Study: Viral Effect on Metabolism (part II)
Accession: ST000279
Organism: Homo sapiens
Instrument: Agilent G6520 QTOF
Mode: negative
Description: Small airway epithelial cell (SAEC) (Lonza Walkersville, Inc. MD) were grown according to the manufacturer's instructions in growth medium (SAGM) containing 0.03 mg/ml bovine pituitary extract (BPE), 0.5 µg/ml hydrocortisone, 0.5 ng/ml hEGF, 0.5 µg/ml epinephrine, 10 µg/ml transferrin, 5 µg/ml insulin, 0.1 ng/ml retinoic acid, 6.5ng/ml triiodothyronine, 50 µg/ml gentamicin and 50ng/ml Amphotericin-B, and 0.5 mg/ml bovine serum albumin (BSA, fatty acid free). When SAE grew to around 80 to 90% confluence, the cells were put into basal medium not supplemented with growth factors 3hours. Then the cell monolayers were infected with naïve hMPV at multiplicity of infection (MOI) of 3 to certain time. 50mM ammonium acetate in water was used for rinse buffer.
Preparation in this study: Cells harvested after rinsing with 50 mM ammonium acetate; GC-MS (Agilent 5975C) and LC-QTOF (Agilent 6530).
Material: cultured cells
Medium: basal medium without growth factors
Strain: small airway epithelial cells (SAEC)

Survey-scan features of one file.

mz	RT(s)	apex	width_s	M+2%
232.999	2010	1.0e3	11	-
234.047	2011	1.0e3	10	-
330.983	2013	2.6e3	50	-
344.990	2014	1.4e3	30	-
311.170	2014	1.0e3	20	-
263.098	2014	1.0e3	14	-
194.057	2015	1.1e3	21	-
204.913	2016	1.3e3	107	-
237.089	2016	1.1e3	10	-
307.016	2017	1.4e3	40	-
286.912	2020	1.9e3	60	-
255.026	2020	1.6e3	13	-
248.050	2020	1.6e3	11	-
183.007	2020	1.1e3	52	-
194.937	2021	1.6e3	91	-
344.985	2021	1.2e3	11	-
196.997	2023	1.2e3	29	-
318.148	2023	1.1e3	54	-
407.277	2025	1.2e3	59	-
432.262	2026	1.0e3	30	-
248.047	2027	1.7e3	16	-
145.031	2028	1.0e3	64	-
210.925	2029	1.4e3	47	-
271.012	2029	1.4e3	15	-
253.070	2030	2.6e3	9	-
263.041	2030	2.4e3	82	-
287.102	2031	1.0e3	20	-
262.074	2032	1.5e3	71	-
276.048	2032	1.1e3	37	-
286.104	2033	1.7e3	9	-
288.908	2033	1.0e3	21	-
194.938	2034	1.3e3	18	-
287.097	2034	1.0e3	26	-
345.089	2038	1.6e3	29	-
365.263	2038	1.1e3	22	-
344.989	2040	1.3e3	40	-
183.010	2041	1.2e3	9	-
194.985	2043	1.3e3	46	-
780.022	2044	1.0e3	16	-
186.974	2045	1.1e3	43	-
271.019	2046	1.2e3	8	-
237.090	2048	1.2e3	42	-
194.057	2051	1.0e3	22	-
345.086	2052	1.2e3	8	-
291.101	2055	1.3e3	55	-
262.072	2058	1.3e3	41	-
237.093	2058	1.0e3	13	-
269.043	2059	1.5e3	150	-
416.266	2059	1.3e3	55	-
248.050	2060	1.8e3	39	-
312.986	2060	1.2e3	37	-
263.042	2061	2.5e3	33	-
341.026	2061	1.6e3	9	-
269.247	2061	1.3e3	48	-
156.951	2064	1.1e3	24	-
234.048	2065	1.5e3	62	-
271.014	2066	1.3e3	9	-
211.066	2070	1.3e3	10	-
250.034	2072	1.3e3	10	-
232.998	2073	1.5e3	8	-
234.050	2077	1.3e3	21	-
287.100	2081	1.2e3	30	-
276.049	2081	1.1e3	29	-
307.012	2082	1.7e3	37	-
194.939	2083	1.2e3	5	-
269.041	2085	1.1e3	9	-
271.011	2087	1.3e3	9	-
365.261	2088	1.3e3	53	-
156.948	2089	1.0e3	6	-
265.027	2093	1.2e3	22	-
